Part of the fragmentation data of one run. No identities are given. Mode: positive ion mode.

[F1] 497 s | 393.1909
> 105.0702:19
> 107.0855:19
> 119.0859:18
> 145.1014:20
> 157.1016:18
> 199.1120:21
> 241.1224:22
> 255.1383:30
> 269.1538:24
> 283.1327:23
> 297.1484:21
> 301.1436:21
> 315.1588:33
> 333.1693:18
> 343.1540:24
> 361.1652:31
> 375.1800:29
> 393.1911:100

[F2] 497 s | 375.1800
> 95.0856:9
> 107.0855:13
> 119.0856:10
> 133.1015:9
> 199.1120:9
> 223.1483:9
> 237.1279:11
> 241.1221:10
> 269.1535:11
> 283.1684:9
> 297.1485:16
> 315.1584:14
> 329.1738:9
> 339.1960:9
> 343.1544:18
> 357.1691:16
> 357.2076:12
> 375.1791:100

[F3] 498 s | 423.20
> 81.0701:72
> 105.0700:79
> 107.0857:100
> 133.1015:73
> 143.0855:71
> 157.1014:85
> 173.0966:71
> 175.1120:67
> 215.1066:68
> 239.1059:67
> 271.1329:78
> 285.1487:79
> 299.1633:72
> 313.1429:67
> 327.1581:79
> 345.1711:70
> 391.1745:91
> 405.1920:82

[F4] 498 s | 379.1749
> 119.0857:7
> 157.1013:10
> 171.1171:7
> 213.1282:8
> 227.1072:8
> 231.1387:7
> 241.1231:8
> 245.1160:7
> 255.1375:7
> 259.1326:10
> 283.1692:7
> 287.1275:10
> 301.1432:12
> 319.1538:11
> 329.1752:7
> 347.1484:13
> 361.1643:9
> 379.1732:100

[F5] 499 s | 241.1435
> 93.0700:12
> 107.0856:32
> 119.0856:16
> 121.1013:95
> 123.0805:13
> 125.0962:41
> 135.1169:100
> 145.1014:19
> 153.1277:12
> 159.1171:14
> 163.1119:49
> 165.0911:13
> 177.1276:23
> 181.0867:12
> 181.1225:35
> 205.1226:53
> 223.1331:37
> 241.1432:61

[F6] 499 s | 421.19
> 95.0857:9
> 107.0855:10
> 119.0858:9
> 121.1015:8
> 147.0808:9
> 157.1020:8
> 161.0966:9
> 173.0966:9
> 241.1227:9
> 255.1382:8
> 269.1541:9
> 283.1340:10
> 283.1691:9
> 301.1442:9
> 343.1547:10
> 371.1870:9
> 389.1560:11
> 421.1850:100

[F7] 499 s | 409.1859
> 93.0702:10
> 95.0858:9
> 145.1014:9
> 147.0811:9
> 215.1078:9
> 229.1236:10
> 239.1076:9
> 243.1372:10
> 257.1186:9
> 271.1344:13
> 285.1493:9
> 299.1281:13
> 313.1438:10
> 317.1397:11
> 331.1554:16
> 359.1510:9
> 377.1607:11
> 409.1863:100

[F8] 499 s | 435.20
> 95.0856:62
> 107.0858:60
> 119.0856:59
> 133.1014:61
> 145.1012:49
> 157.1017:47
> 159.0810:47
> 159.1171:47
> 171.1172:53
> 213.1273:48
> 283.1331:50
> 297.1478:50
> 339.1596:63
> 343.1537:51
> 357.1690:62
> 385.1646:47
> 403.1772:100
> 417.1924:65

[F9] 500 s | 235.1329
> 105.0701:9
> 119.0857:14
> 133.1013:20
> 147.0444:9
> 147.0807:17
> 147.1169:11
> 157.1013:10
> 159.0806:8
> 161.0600:14
> 161.0963:45
> 161.1321:8
> 175.0756:10
> 175.1121:28
> 189.1274:8
> 203.1067:38
> 207.1381:8
> 217.1215:11
> 235.1329:100

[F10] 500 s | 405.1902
> 107.0858:8
> 119.0860:8
> 133.1016:8
> 159.0805:8
> 211.1119:10
> 225.1279:10
> 239.1435:8
> 267.1393:10
> 295.1319:7
> 313.1433:10
> 327.1589:9
> 327.1964:8
> 345.1706:8
> 355.1544:9
> 373.1663:12
> 387.1767:14
> 387.2190:8
> 405.1898:100

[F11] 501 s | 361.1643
> 145.1016:9
> 151.1121:12
> 195.1175:9
> 203.1065:10
> 241.1219:8
> 255.1376:10
> 269.1533:13
> 283.1328:12
> 283.1694:13
> 287.1642:20
> 297.1853:8
> 301.1431:13
> 315.1578:10
> 329.1375:13
> 329.1750:22
> 343.1540:12
> 343.1915:14
> 361.1630:100

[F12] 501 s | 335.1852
> 119.0855:28
> 145.1013:27
> 157.1013:26
> 171.1169:28
> 173.0966:34
> 187.1124:26
> 215.1076:31
> 229.1233:26
> 243.1378:31
> 257.1186:25
> 257.1535:33
> 271.1693:32
> 275.1276:30
> 289.1797:31
> 303.1275:29
> 303.1594:27
> 317.1751:53
> 335.1847:100

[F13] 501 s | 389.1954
> 105.0699:13
> 107.0855:12
> 119.0860:12
> 145.1012:10
> 171.1169:10
> 173.0966:10
> 255.1380:10
> 269.1537:12
> 283.1690:10
> 311.1641:12
> 325.1803:10
> 329.1374:10
> 329.1752:12
> 339.1580:10
> 343.1921:12
> 357.1708:12
> 371.1857:21
> 389.1956:100

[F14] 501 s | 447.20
> 81.0701:66
> 93.0699:79
> 95.0856:66
> 105.0702:67
> 107.0856:64
> 109.0650:68
> 119.0857:68
> 121.1015:54
> 131.0858:63
> 133.1013:67
> 135.0807:81
> 145.1014:83
> 161.0966:69
> 295.1687:64
> 387.1782:55
> 415.1741:100
> 429.1881:88
> 429.2346:66

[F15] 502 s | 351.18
> 107.0858:34
> 133.1013:36
> 145.1011:34
> 161.0964:35
> 171.1174:47
> 185.1330:35
> 213.1275:45
> 217.1231:41
> 231.1386:32
> 245.1539:39
> 273.1486:49
> 287.2001:36
> 291.1591:35
> 301.1431:36
> 315.1959:36
> 319.1542:54
> 333.1694:55
> 351.1791:100

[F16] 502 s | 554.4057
> 95.0856:6
> 102.0550:2
> 110.0965:3
> 138.0914:3
> 147.1171:2
> 156.1021:11
> 238.1801:8
> 284.2220:3
> 294.2062:5
> 312.2163:10
> 426.3370:2
> 444.3475:7
> 462.3581:6
> 480.3689:5
> 500.3729:6
> 518.3846:14
> 536.3952:21
> 554.4059:100

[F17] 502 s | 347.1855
> 107.0855:13
> 145.1011:13
> 157.1017:16
> 171.1168:14
> 209.1339:13
> 227.1077:15
> 241.1591:15
> 255.1393:16
> 269.1174:15
> 269.1534:24
> 283.1689:23
> 287.1283:16
> 287.1642:25
> 301.1793:27
> 311.1638:17
> 315.1585:14
> 329.1749:37
> 347.1852:100

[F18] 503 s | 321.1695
> 107.0857:23
> 119.0862:19
> 159.1169:23
> 171.1171:20
> 173.0961:20
> 173.1333:24
> 187.1119:22
> 201.1273:30
> 215.1078:24
> 215.1429:22
> 243.1377:27
> 257.1534:23
> 261.1479:31
> 275.1643:28
> 289.1433:25
> 302.7127:19
> 303.1585:40
> 321.1685:100

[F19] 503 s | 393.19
> 107.0856:22
> 119.0855:21
> 145.1012:21
> 157.1017:23
> 185.1327:19
> 199.1126:21
> 213.1281:19
> 241.1225:23
> 255.1376:27
> 269.1537:23
> 283.1331:22
> 301.1429:26
> 315.1586:32
> 333.1702:22
> 343.1548:23
> 361.1647:31
> 375.1754:29
> 393.1904:100

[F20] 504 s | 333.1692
> 81.0701:17
> 107.0856:16
> 157.1015:17
> 159.1170:20
> 171.1169:20
> 199.1122:17
> 213.1280:18
> 227.1442:18
> 255.1372:21
> 269.1534:19
> 273.1488:23
> 287.1646:20
> 287.2004:18
> 297.1848:14
> 301.1437:18
> 315.1588:28
> 315.1959:23
> 333.1685:100

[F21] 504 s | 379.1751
> 133.1012:15
> 173.0966:13
> 185.1324:13
> 227.1083:17
> 241.1227:14
> 259.1328:14
> 273.1487:16
> 283.1358:13
> 287.1307:16
> 287.1634:13
> 301.1429:16
> 301.1790:17
> 319.1543:12
> 329.1380:13
> 329.1696:14
> 347.1484:23
> 361.2028:18
> 379.1734:100

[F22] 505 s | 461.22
> 81.0703:53
> 93.0699:69
> 95.0491:58
> 95.0856:76
> 105.0700:66
> 107.0856:100
> 109.1011:78
> 114.0913:62
> 121.1015:80
> 123.0806:60
> 133.1011:57
> 145.1013:83
> 145.1339:50
> 157.1013:67
> 161.0968:57
> 309.1816:42
> 429.1936:84
> 443.2038:66

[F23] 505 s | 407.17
> 107.0855:9
> 109.0650:10
> 123.0806:10
> 133.1012:9
> 159.1171:8
> 171.1171:9
> 227.1436:9
> 241.1231:12
> 255.1376:10
> 269.1517:10
> 297.1479:8
> 315.1589:9
> 329.1380:8
> 329.1749:14
> 357.1711:9
> 375.1823:13
> 389.1956:14
> 407.1678:100

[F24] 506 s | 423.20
> 107.0856:86
> 109.0650:78
> 119.0855:72
> 133.1016:74
> 157.1014:66
> 159.0806:65
> 161.0962:70
> 171.1171:83
> 173.0966:72
> 199.1120:68
> 225.1280:74
> 243.1018:67
> 267.1382:81
> 285.1482:83
> 299.1635:70
> 313.1435:100
> 345.1701:83
> 391.1805:91

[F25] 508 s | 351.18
> 145.1013:15
> 155.1066:15
> 157.1013:15
> 171.1167:15
> 213.1269:19
> 217.1230:18
> 231.1381:18
> 235.1327:22
> 241.1230:18
> 245.1535:18
> 255.1375:16
> 259.1326:21
> 273.1487:32
> 291.1588:16
> 301.1434:21
> 319.1538:22
> 333.1697:28
> 351.1792:100

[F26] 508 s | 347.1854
> 105.0699:17
> 133.1012:15
> 145.1010:17
> 157.1015:15
> 183.1165:15
> 185.1329:18
> 227.1439:16
> 241.1228:15
> 241.1597:15
> 269.1534:22
> 283.1692:20
> 287.1644:20
> 297.1485:16
> 301.1797:22
> 311.1640:18
> 315.1219:18
> 329.1748:38
> 347.1848:100

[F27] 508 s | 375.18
> 93.0699:9
> 109.0650:8
> 119.0857:9
> 133.1015:8
> 145.1015:9
> 209.1327:9
> 223.1488:8
> 227.1435:8
> 255.1377:8
> 269.1534:15
> 283.1327:8
> 297.1480:12
> 315.1595:10
> 329.1755:11
> 331.1877:18
> 343.1554:11
> 357.1696:15
> 375.1789:100

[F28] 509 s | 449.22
> 95.0492:14
> 95.0856:13
> 107.0855:17
> 109.0649:17
> 119.0858:17
> 121.1015:18
> 123.0806:15
> 133.1011:15
> 159.1171:13
> 161.0964:13
> 173.0965:12
> 175.1124:12
> 183.1173:13
> 199.1120:11
> 293.1534:12
> 297.1494:12
> 329.1399:12
> 449.2206:100

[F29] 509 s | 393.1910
> 95.0856:17
> 119.0859:19
> 121.1013:16
> 133.1010:17
> 157.1016:17
> 171.1172:16
> 227.1081:16
> 241.1237:19
> 255.1383:21
> 269.1542:20
> 297.1486:22
> 301.1445:19
> 315.1590:26
> 343.1543:18
> 357.1692:16
> 361.1653:26
> 375.1800:24
> 393.1909:100

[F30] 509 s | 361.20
> 119.0858:15
> 159.1172:15
> 173.0958:18
> 213.1282:15
> 241.1225:18
> 255.1373:16
> 269.1531:16
> 283.1325:18
> 283.1660:20
> 297.1845:15
> 301.1425:20
> 311.1637:15
> 315.1585:17
> 329.1375:19
> 329.1751:16
> 343.1592:21
> 343.1901:26
> 361.2017:100

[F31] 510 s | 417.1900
> 93.0698:6
> 95.0493:9
> 95.0856:6
> 107.0857:6
> 109.0648:7
> 109.1013:7
> 119.0857:8
> 123.0808:6
> 131.0857:6
> 133.1015:6
> 145.1014:8
> 171.1171:7
> 173.0961:8
> 195.1178:7
> 339.1597:7
> 385.1654:10
> 399.2169:10
> 417.1888:100

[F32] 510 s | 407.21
> 81.0702:33
> 107.0857:31
> 119.0858:29
> 133.1013:27
> 171.1169:34
> 173.0962:32
> 269.1533:35
> 287.1270:28
> 297.1479:27
> 311.1638:44
> 315.1594:31
> 329.1755:39
> 347.1500:29
> 371.1849:27
> 375.1396:49
> 375.1812:32
> 389.1967:39
> 407.2073:100

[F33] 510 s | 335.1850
> 107.0856:23
> 133.1010:23
> 145.1013:23
> 159.1169:21
> 161.0964:23
> 187.1114:22
> 201.0918:21
> 215.1073:25
> 229.1224:22
> 257.1540:35
> 275.1279:22
> 275.1598:24
> 285.1482:22
> 289.1804:23
> 303.1218:30
> 303.1588:26
> 317.1747:41
> 335.1846:100

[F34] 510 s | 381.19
> 107.0858:30
> 121.1014:37
> 145.1018:33
> 159.1171:35
> 171.1174:31
> 187.1119:30
> 215.1076:39
> 229.1235:38
> 243.1380:33
> 257.1537:29
> 271.1328:36
> 285.1476:29
> 289.1433:36
> 303.1587:55
> 331.1541:35
> 349.1646:39
> 363.1799:29
> 381.1904:100

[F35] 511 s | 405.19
> 93.0700:9
> 119.0855:9
> 121.1016:11
> 171.1174:10
> 173.0965:9
> 211.1123:8
> 225.1279:8
> 239.1426:8
> 267.1379:9
> 281.1538:9
> 285.1485:9
> 299.1644:9
> 327.1602:13
> 345.1692:11
> 369.2063:9
> 373.1637:15
> 387.1763:11
> 405.1897:100

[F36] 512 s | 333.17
> 95.0492:18
> 107.0857:15
> 119.0858:22
> 133.1015:14
> 157.1017:17
> 159.1172:14
> 171.1174:15
> 185.1327:15
> 199.1127:13
> 227.1425:15
> 255.1382:18
> 269.1539:18
> 273.1489:19
> 287.1642:15
> 301.1434:14
> 315.1588:28
> 315.1958:22
> 333.1680:100

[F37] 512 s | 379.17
> 107.0857:14
> 157.1017:16
> 171.1166:14
> 199.1120:14
> 213.1285:15
> 227.1085:17
> 227.1437:15
> 241.1225:20
> 245.1168:16
> 273.1490:16
> 287.1303:16
> 287.1620:14
> 301.1432:15
> 301.1795:16
> 329.1751:15
> 347.1487:17
> 361.2031:17
> 379.1742:100

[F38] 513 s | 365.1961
> 95.0492:100
> 95.0855:34
> 109.0649:33
> 119.0856:48
> 121.1014:38
> 123.0805:33
> 157.1020:38
> 165.0913:57
> 199.1124:35
> 217.1224:34
> 269.1536:40
> 273.1138:32
> 287.1641:60
> 315.1590:33
> 333.1365:38
> 333.1671:37
> 347.1861:45
> 365.1962:100

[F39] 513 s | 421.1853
> 95.0854:7
> 107.0855:8
> 119.0855:7
> 123.0802:7
> 157.1009:9
> 171.1165:9
> 203.1062:7
> 215.1071:8
> 241.1224:8
> 283.1314:10
> 311.1263:9
> 343.1530:9
> 343.1894:8
> 361.1630:8
> 371.1850:7
> 389.1545:12
> 403.2185:10
> 421.1824:100

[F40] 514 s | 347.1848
> 121.1013:14
> 157.1015:11
> 159.1172:39
> 187.1121:9
> 201.1280:19
> 205.1224:18
> 213.1278:9
> 229.1228:17
> 241.1590:9
> 247.1326:20
> 269.1536:15
> 283.1688:10
> 287.1280:9
> 287.1645:12
> 301.1797:12
> 315.1596:9
> 329.1749:23
> 347.1852:100

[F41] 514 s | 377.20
> 107.0859:21
> 119.0857:19
> 133.1015:21
> 157.1016:21
> 239.1423:24
> 257.1526:22
> 271.1689:21
> 281.1538:24
> 299.1637:42
> 313.1801:20
> 317.1732:20
> 327.1599:22
> 331.1901:22
> 341.1761:20
> 345.1329:21
> 345.1707:29
> 359.1855:32
> 377.1956:100

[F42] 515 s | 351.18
> 159.1170:28
> 171.1167:28
> 175.1118:27
> 213.1272:32
> 217.1221:24
> 227.1435:25
> 231.1380:29
> 235.1332:98
> 245.1546:30
> 255.1378:29
> 259.1330:28
> 273.1487:40
> 291.1588:28
> 301.1426:31
> 305.1731:28
> 319.1538:32
> 333.1703:32
> 351.1794:100

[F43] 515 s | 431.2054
> 81.0700:75
> 95.0494:71
> 95.0857:100
> 107.0857:83
> 109.0649:88
> 109.1014:67
> 119.0856:83
> 121.0651:77
> 121.1013:68
> 131.0855:73
> 133.1015:84
> 143.0857:69
> 149.0965:69
> 173.0960:69
> 211.1123:90
> 339.1612:71
> 399.1820:69
> 413.1961:100

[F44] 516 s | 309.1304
> 107.0857:4
> 119.0859:4
> 121.1013:3
> 147.1171:3
> 161.0962:4
> 171.1172:4
> 175.1131:4
> 189.0912:4
> 189.1277:4
> 203.1068:4
> 217.0863:3
> 217.1224:6
> 231.1380:6
> 235.1333:3
> 249.1481:4
> 277.1436:7
> 291.1598:4
> 309.1310:100

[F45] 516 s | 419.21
> 95.0493:11
> 107.0856:10
> 109.0648:12
> 119.0856:10
> 121.1016:9
> 157.1012:11
> 159.1173:11
> 161.0966:10
> 171.1171:9
> 173.0962:14
> 197.1330:9
> 281.1528:13
> 341.1759:14
> 369.1717:10
> 373.2002:9
> 387.1808:15
> 401.1945:16
> 419.2073:100

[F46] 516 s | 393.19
> 107.0855:19
> 119.0858:15
> 133.1011:18
> 157.1014:19
> 185.1326:15
> 227.1074:14
> 229.1226:14
> 255.1381:23
> 269.1537:22
> 287.1646:15
> 297.1476:16
> 301.1436:17
> 315.1586:24
> 333.1689:20
> 343.1554:24
> 361.1642:23
> 375.1797:14
> 393.1896:100

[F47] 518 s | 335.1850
> 133.1012:19
> 139.0757:21
> 159.1171:20
> 173.0965:21
> 187.1120:20
> 192.1753:47
> 215.1074:25
> 229.1214:19
> 233.1171:23
> 243.1387:25
> 257.1185:20
> 257.1533:35
> 275.1646:22
> 289.1788:20
> 299.1641:20
> 303.1588:50
> 317.1747:34
> 335.1851:100

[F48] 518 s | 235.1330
> 105.0699:22
> 107.0857:16
> 119.0859:21
> 133.1014:45
> 147.0811:19
> 147.1172:30
> 157.1018:20
> 161.0964:62
> 161.1324:15
> 175.0759:17
> 175.1120:100
> 175.1478:15
> 179.1069:13
> 189.1281:22
> 203.1069:46
> 207.1384:13
> 217.1226:16
> 235.1326:81

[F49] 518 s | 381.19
> 109.0651:62
> 119.0860:87
> 133.1015:76
> 145.1014:61
> 159.1172:63
> 171.1172:62
> 173.0967:61
> 187.1124:81
> 201.0920:73
> 225.1278:62
> 229.1229:100
> 243.1380:76
> 271.1333:67
> 289.1444:74
> 303.1598:71
> 331.1559:88
> 349.1633:84
> 363.1816:68

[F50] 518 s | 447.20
> 81.0703:8
> 93.0702:6
> 95.0495:7
> 95.0860:7
> 107.0858:10
> 109.1017:7
> 119.0860:6
> 121.1018:6
> 123.0809:8
> 133.1020:7
> 135.0813:8
> 145.1019:7
> 173.1339:7
> 183.1176:7
> 191.1081:6
> 369.2082:7
> 415.1765:10
> 447.2029:100

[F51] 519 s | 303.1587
> 93.0701:14
> 105.0701:25
> 107.0857:18
> 119.0856:17
> 131.0859:14
> 143.0858:36
> 157.1017:21
> 171.1170:14
> 183.1167:17
> 197.1327:31
> 201.1272:15
> 225.1274:15
> 239.1436:15
> 243.1382:22
> 257.1540:34
> 285.1487:39
> 285.1845:18
> 303.1582:100

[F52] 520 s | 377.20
> 107.0857:21
> 133.1014:22
> 161.0964:18
> 183.1173:18
> 187.1123:19
> 229.1231:18
> 243.1385:19
> 257.1531:21
> 271.1691:21
> 281.1536:21
> 285.1484:23
> 299.1639:36
> 317.1746:23
> 327.1591:27
> 331.1912:19
> 345.1706:24
> 359.1854:30
> 377.1954:100

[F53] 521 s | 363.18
> 133.1012:14
> 143.0704:14
> 145.1012:13
> 157.1008:13
> 225.1287:13
> 229.1216:13
> 243.1380:17
> 257.1532:16
> 271.1330:16
> 271.1664:13
> 285.1485:25
> 285.1851:16
> 303.1585:21
> 317.1760:15
> 331.1537:21
> 345.1689:14
> 345.2069:13
> 363.1790:100

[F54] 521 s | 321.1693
> 107.0857:19
> 145.1014:16
> 159.0807:15
> 159.1171:15
> 171.1381:46
> 173.0963:18
> 187.1119:19
> 201.1275:19
> 215.1073:16
> 229.1228:20
> 243.1389:20
> 257.1532:16
> 261.1487:23
> 275.1645:17
> 289.1430:27
> 303.1591:26
> 303.1948:19
> 321.1683:100

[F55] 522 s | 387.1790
> 81.0702:7
> 93.0703:7
> 95.0857:7
> 101.0421:9
> 117.0535:7
> 119.0860:8
> 131.0859:6
> 133.1013:7
> 143.0857:6
> 145.1013:7
> 147.1169:6
> 157.1016:6
> 161.0963:7
> 187.1120:6
> 199.1115:6
> 369.1700:6
> 369.2067:7
> 387.1786:100

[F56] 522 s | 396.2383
> 83.0494:100
> 93.0700:12
> 95.0492:41
> 95.0856:24
> 107.0857:18
> 115.0754:13
> 121.1014:31
> 123.0804:16
> 137.0963:16
> 139.1116:41
> 143.0700:15
> 165.0913:76
> 179.1430:27
> 277.1427:14
> 360.2178:13
> 361.2022:12
> 378.2293:24
> 396.2386:18

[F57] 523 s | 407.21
> 81.0702:28
> 93.0701:30
> 107.0857:35
> 119.0857:36
> 133.1016:36
> 157.1015:33
> 171.1170:31
> 173.0966:30
> 187.1116:27
> 227.1069:33
> 241.1225:27
> 255.1378:29
> 269.1536:32
> 283.1334:27
> 297.1479:29
> 375.1805:27
> 389.1967:32
> 407.2084:100

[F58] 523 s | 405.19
> 105.0699:8
> 107.0859:11
> 109.0649:8
> 119.0857:10
> 147.0807:9
> 197.1324:8
> 262.2531:9
> 267.1376:8
> 281.1532:8
> 285.1486:8
> 299.1640:8
> 313.1438:8
> 327.1589:12
> 345.1703:8
> 373.1640:13
> 387.1793:14
> 387.2194:8
> 405.1895:100

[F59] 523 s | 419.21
> 95.0493:11
> 95.0856:11
> 105.0702:14
> 107.0856:13
> 109.0649:20
> 123.0808:12
> 133.1012:13
> 157.1014:12
> 159.1171:12
> 171.1170:12
> 187.1121:13
> 281.1539:13
> 323.1649:13
> 341.1742:12
> 387.1427:13
> 387.1815:15
> 401.1963:16
> 419.2077:100

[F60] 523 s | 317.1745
> 93.0700:13
> 107.0858:14
> 157.1015:15
> 169.1008:14
> 171.1174:13
> 197.1324:14
> 211.1125:13
> 211.1482:16
> 225.1276:12
> 239.1431:16
> 243.1382:13
> 257.1168:13
> 257.1534:23
> 271.1692:28
> 281.1549:14
> 299.1642:32
> 299.2003:15
> 317.1741:100

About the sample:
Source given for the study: environmental samples
Acquired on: Q Exactive
Sample: material: seawater dissolved organic matter; method: C18 reverse phase, positive ESI, Q Exactive; extract: PPL solid-phase extraction, methanol elution; latitude and longitude as deposited: 34.85 N, 121.49 W
Title: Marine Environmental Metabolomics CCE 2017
